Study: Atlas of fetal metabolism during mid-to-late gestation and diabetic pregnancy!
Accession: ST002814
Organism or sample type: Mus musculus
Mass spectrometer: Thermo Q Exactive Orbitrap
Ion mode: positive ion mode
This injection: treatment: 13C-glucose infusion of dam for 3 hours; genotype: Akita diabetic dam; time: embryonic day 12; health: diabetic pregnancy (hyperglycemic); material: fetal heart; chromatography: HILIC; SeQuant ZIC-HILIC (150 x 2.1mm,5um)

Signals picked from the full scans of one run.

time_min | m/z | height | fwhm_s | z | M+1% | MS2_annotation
1.36 | 590.3590 | 1.4e6 | 12 | - | - |
1.36 | 509.2781 | 6.1e5 | 20 | - | - |
1.40 | 504.3224 | 1.4e8 | 17 | 1 | 32 |
1.40 | 487.2954 | 4.1e6 | 20 | 1 | 30 |
1.40 | 973.5837 | 1.5e6 | 14 | 1 | 75 |
1.40 | 990.6113 | 1.3e6 | 14 | 1 | 63 |
1.40 | 672.3404 | 1.0e6 | 17 | 1 | 30 |
1.40 | 292.1914 | 8.8e5 | 9 | - | - |
1.40 | 263.6836 | 8.5e5 | 11 | - | - |
1.40 | 290.1883 | 7.9e5 | 14 | 3 | 51 |
1.40 | 362.9857 | 5.7e5 | 17 | - | - |
1.40 | 384.5808 | 5.3e5 | 14 | 3 | 67 |
1.40 | 359.4817 | 3.9e5 | 12 | - | - |
1.40 | 359.7329 | 2.9e5 | 12 | - | - |
1.45 | 654.3301 | 3.2e7 | 14 | 1 | 37 |
1.45 | 638.3352 | 1.6e7 | 17 | 1 | 36 |
1.45 | 256.8498 | 3.1e6 | 14 | 3 | 41 |
1.45 | 637.3020 | 2.3e6 | 14 | 1 | 35 |
1.45 | 294.8602 | 2.0e6 | 11 | 3 | 36 |
1.45 | 621.3080 | 2.0e6 | 17 | 1 | 35 |
1.45 | 351.2422 | 1.9e6 | 19 | 3 | 75 |
1.45 | 441.7868 | 1.9e6 | 19 | 2 | 33 |
1.45 | 72.7028 | 1.8e6 | 14 | - | - |
1.45 | 389.2526 | 1.6e6 | 17 | 3 | 78 |
1.45 | 801.5502 | 1.3e6 | 14 | 1 | 47 |
1.45 | 628.1937 | 9.5e5 | 17 | - | - |
1.45 | 702.2113 | 9.4e5 | 14 | 1 | 67 |
1.45 | 70.9256 | 8.9e5 | 14 | - | - |
1.45 | 334.4778 | 8.0e5 | 14 | - | - |
1.45 | 434.7790 | 7.2e5 | 20 | - | - |
1.45 | 445.6349 | 6.9e5 | 22 | 3 | 73 |
1.45 | 334.7286 | 6.8e5 | 17 | - | - |
1.45 | 363.2365 | 6.6e5 | 11 | - | - |
1.45 | 629.1933 | 6.6e5 | 14 | - | - |
1.45 | 680.4783 | 6.5e5 | 14 | 1 | 37 |
1.45 | 776.2302 | 6.2e5 | 17 | - | - |
1.45 | 777.2306 | 5.4e5 | 17 | 1 | 76 |
1.45 | 854.5671 | 5.0e5 | 17 | - | - |
1.45 | 554.1748 | 4.6e5 | 19 | - | - |
1.45 | 630.1912 | 4.5e5 | 17 | - | - |
1.45 | 350.2058 | 4.1e5 | 12 | - | - |
1.45 | 540.4258 | 3.9e5 | 14 | - | - |
1.45 | 804.5509 | 3.6e5 | 17 | 1 | 68 |
1.45 | 850.2487 | 3.5e5 | 11 | 1 | 82 |
1.45 | 504.6230 | 2.9e5 | 14 | - | - |
1.45 | 748.5247 | 2.8e5 | 17 | - | - |
1.45 | 612.1620 | 2.8e5 | 14 | - | - |
1.45 | 71.0371 | 2.8e5 | 11 | - | - |
1.50 | 502.3151 | 4.8e7 | 22 | 1 | 33 |
1.50 | 768.5667 | 9.9e6 | 19 | 1 | 48 |
1.50 | 485.2883 | 7.9e6 | 19 | 1 | 31 | C29H41O6+
1.50 | 338.3406 | 5.8e6 | 22 | 1 | 22 |
1.50 | 918.5745 | 4.1e6 | 19 | 1 | 57 |
1.50 | 902.5791 | 3.5e6 | 16 | 1 | 60 |
1.50 | 300.1978 | 2.6e6 | 19 | 2 | 29 |
1.50 | 784.5838 | 2.3e6 | 19 | 1 | 46 |
1.50 | 808.5821 | 2.1e6 | 22 | 1 | 52 |
1.50 | 830.5673 | 1.1e6 | 19 | 1 | 57 |
1.50 | 379.2468 | 9.8e5 | 25 | - | - |
1.50 | 526.3597 | 9.2e5 | 22 | 2 | 74 |
1.50 | 900.5632 | 9.0e5 | 16 | 1 | 58 |
1.50 | 527.3355 | 8.1e5 | 19 | 1 | 46 |
1.50 | 583.3760 | 6.7e5 | 17 | 2 | 55 |
1.50 | 419.3143 | 6.5e5 | 22 | - | - |
1.50 | 544.3619 | 6.3e5 | 19 | - | - |
1.50 | 834.5978 | 6.1e5 | 19 | 1 | 50 |
1.50 | 467.2780 | 6.0e5 | 16 | - | - |
1.50 | 678.4771 | 5.0e5 | 25 | - | - |
1.50 | 85.3957 | 4.9e5 | 19 | - | - |
1.50 | 546.3990 | 4.7e5 | 22 | - | - |
1.50 | 488.3571 | 4.5e5 | 25 | - | - |
1.50 | 391.2831 | 4.3e5 | 25 | - | - |
1.50 | 336.5669 | 4.2e5 | 19 | - | - |
1.50 | 722.5030 | 4.1e5 | 17 | - | - |
1.50 | 355.3675 | 4.1e5 | 14 | - | - |
1.50 | 283.2630 | 3.3e5 | 11 | - | - |
1.50 | 149.0950 | 2.9e5 | 14 | - | - |
1.54 | 468.1900 | 5.4e6 | 22 | 1 | 21 |
1.54 | 619.6120 | 4.8e6 | 22 | 1 | 44 |
1.54 | 782.5675 | 4.4e6 | 19 | 1 | 51 |
1.54 | 384.7709 | 4.0e6 | 22 | 2 | 42 |
1.54 | 758.5671 | 3.8e6 | 22 | 1 | 42 | PC 34:2, C42H80NO8P [M+H]+
1.54 | 466.1742 | 3.6e6 | 22 | 1 | 24 |
1.54 | 299.2572 | 3.5e6 | 19 | 1 | 16 |
1.54 | 766.5531 | 3.3e6 | 22 | 1 | 53 |
1.54 | 451.1631 | 3.0e6 | 19 | 1 | 23 |
1.54 | 806.5672 | 3.0e6 | 19 | 1 | 48 |
1.54 | 310.3095 | 2.4e6 | 28 | 1 | 23 |
1.54 | 591.5807 | 2.2e6 | 22 | 1 | 45 |
1.54 | 732.5512 | 2.1e6 | 22 | 1 | 39 |
1.54 | 271.2261 | 1.7e6 | 19 | 1 | 17 |
1.54 | 756.5515 | 1.6e6 | 19 | 1 | 50 |
1.54 | 760.5815 | 1.6e6 | 25 | 1 | 43 |
1.54 | 617.5961 | 1.5e6 | 19 | 1 | 49 |
1.54 | 293.1897 | 1.3e6 | 22 | 2 | 37 |
1.54 | 336.3250 | 1.3e6 | 22 | 1 | 25 |
1.54 | 810.5970 | 1.3e6 | 22 | 1 | 39 | PC 38:4, C46H84NO8P [M+H]+
1.54 | 288.2527 | 1.2e6 | 22 | - | - |
1.54 | 452.3205 | 1.2e6 | 22 | 1 | 35 |
1.54 | 916.5593 | 1.1e6 | 19 | 1 | 70 |
